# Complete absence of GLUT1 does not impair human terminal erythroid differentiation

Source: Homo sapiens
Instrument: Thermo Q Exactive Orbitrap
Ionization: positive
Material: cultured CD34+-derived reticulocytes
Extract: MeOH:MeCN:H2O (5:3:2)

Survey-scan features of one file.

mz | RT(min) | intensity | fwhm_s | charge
126.103 | 2.92 | 1.4e5 | 19 | -
89.507 | 2.92 | 6.1e4 | 14 | -
88.113 | 2.92 | 4.8e4 | 18 | -
182.985 | 2.92 | 4.2e4 | 29 | -
161.082 | 2.92 | 4.0e4 | 21 | -
152.082 | 2.92 | 3.7e4 | 17 | -
429.318 | 2.92 | 3.5e4 | 8 | 1
148.087 | 2.92 | 3.4e4 | 24 | -
84.064 | 2.92 | 3.0e4 | 47 | -
150.102 | 2.92 | 3.0e4 | 21 | -
135.079 | 2.92 | 2.9e4 | 20 | -
116.144 | 2.92 | 2.9e4 | 19 | -
140.118 | 2.92 | 2.9e4 | 23 | -
367.335 | 2.92 | 2.6e4 | 4 | -
167.129 | 2.92 | 2.6e4 | 22 | -
125.107 | 2.92 | 2.5e4 | 17 | -
108.056 | 2.92 | 2.5e4 | 19 | -
114.103 | 2.92 | 2.3e4 | 22 | -
152.118 | 2.92 | 2.2e4 | 22 | -
175.098 | 2.92 | 2.2e4 | 10 | -
109.023 | 2.92 | 2.2e4 | 24 | -
177.077 | 2.92 | 1.3e4 | 11 | -
468.389 | 2.92 | 1.2e4 | 13 | -
181.145 | 2.92 | 1.2e4 | 10 | -
180.124 | 2.92 | 1.2e4 | 19 | -
164.118 | 2.92 | 8.8e3 | 10 | -
130.533 | 2.92 | 8.7e3 | 21 | -
130.097 | 2.92 | 8.7e3 | 4 | -
799.539 | 2.92 | 8.2e3 | 27 | -
169.977 | 2.92 | 8.0e3 | 4 | -
117.139 | 2.92 | 7.4e3 | 30 | -
166.134 | 2.92 | 7.2e3 | 5 | -
191.128 | 2.92 | 6.4e3 | 9 | -
127.123 | 2.92 | 5.9e3 | 4 | -
98.513 | 2.93 | 1.0e5 | 38 | -
110.072 | 2.93 | 9.8e4 | 20 | -
97.077 | 2.93 | 9.0e4 | 17 | -
136.087 | 2.93 | 8.0e4 | 19 | -
95.061 | 2.93 | 7.6e4 | 12 | -
128.118 | 2.93 | 6.5e4 | 12 | -
120.056 | 2.93 | 4.8e4 | 19 | -
113.964 | 2.93 | 4.0e4 | 39 | -
99.092 | 2.93 | 4.0e4 | 19 | -
194.140 | 2.93 | 2.0e4 | 13 | -
141.958 | 2.93 | 2.0e4 | 29 | -
474.348 | 2.93 | 9.6e3 | 6 | -
150.066 | 2.93 | 9.4e3 | 19 | -
131.930 | 2.93 | 9.0e3 | 28 | -
103.087 | 2.93 | 8.7e3 | 12 | -
213.983 | 2.93 | 5.7e3 | 6 | -
228.196 | 2.94 | 3.5e4 | 3 | -
408.308 | 2.94 | 2.8e4 | 2 | -
226.180 | 2.94 | 2.7e4 | 3 | -
244.190 | 2.94 | 2.0e4 | 2 | -
663.335 | 2.94 | 1.8e4 | 7 | 1
138.995 | 2.94 | 1.4e4 | 23 | -
509.275 | 2.94 | 8.3e3 | 5 | -
142.134 | 2.94 | 7.4e3 | 9 | -
517.370 | 2.95 | 2.5e4 | 6 | -
174.090 | 2.95 | 8.4e3 | 8 | -
137.025 | 2.95 | 7.0e3 | 43 | -
130.086 | 2.95 | 6.9e3 | 33 | -
619.309 | 2.96 | 3.6e4 | 6 | 1
473.344 | 2.96 | 2.9e4 | 7 | -
641.353 | 2.96 | 1.1e4 | 6 | -
707.361 | 2.96 | 1.0e4 | 6 | -
142.097 | 2.96 | 9.6e3 | 9 | -
556.441 | 2.96 | 6.6e3 | 7 | -
172.152 | 2.96 | 6.1e3 | 5 | -
575.283 | 2.96 | 3.0e4 | 6 | 1
561.396 | 2.96 | 1.3e4 | 7 | -
597.327 | 2.96 | 1.1e4 | 4 | -
429.372 | 2.96 | 6.1e3 | 2 | -
326.284 | 2.97 | 6.1e4 | 5 | 1
107.061 | 2.97 | 3.1e4 | 15 | -
149.082 | 2.97 | 2.9e4 | 22 | -
531.257 | 2.97 | 2.8e4 | 3 | -
126.066 | 2.97 | 1.8e4 | 18 | -
100.051 | 2.97 | 1.6e4 | 12 | -
164.101 | 2.97 | 1.5e4 | 14 | -
487.230 | 2.97 | 1.3e4 | 7 | -
74.048 | 2.97 | 1.3e4 | 20 | -
139.098 | 2.97 | 1.1e4 | 16 | -
101.035 | 2.97 | 1.0e4 | 11 | -
129.066 | 2.97 | 1.0e4 | 31 | -
178.108 | 2.97 | 9.8e3 | 15 | -
106.040 | 2.97 | 8.8e3 | 15 | -
97.515 | 2.97 | 8.3e3 | 25 | -
77.999 | 2.97 | 7.4e3 | 26 | -
121.076 | 2.97 | 7.3e3 | 14 | -
176.106 | 2.97 | 7.3e3 | 5 | -
89.072 | 2.97 | 7.1e3 | 6 | -
129.102 | 2.97 | 6.8e3 | 8 | -
73.077 | 2.97 | 6.7e3 | 6 | -
724.526 | 2.98 | 8.8e4 | 22 | 1
687.441 | 2.98 | 1.4e4 | 13 | -
791.573 | 2.98 | 1.0e4 | 3 | -
794.059 | 2.98 | 9.6e3 | 36 | -
218.103 | 2.98 | 8.8e3 | 22 | -
157.083 | 2.98 | 8.2e3 | 25 | -
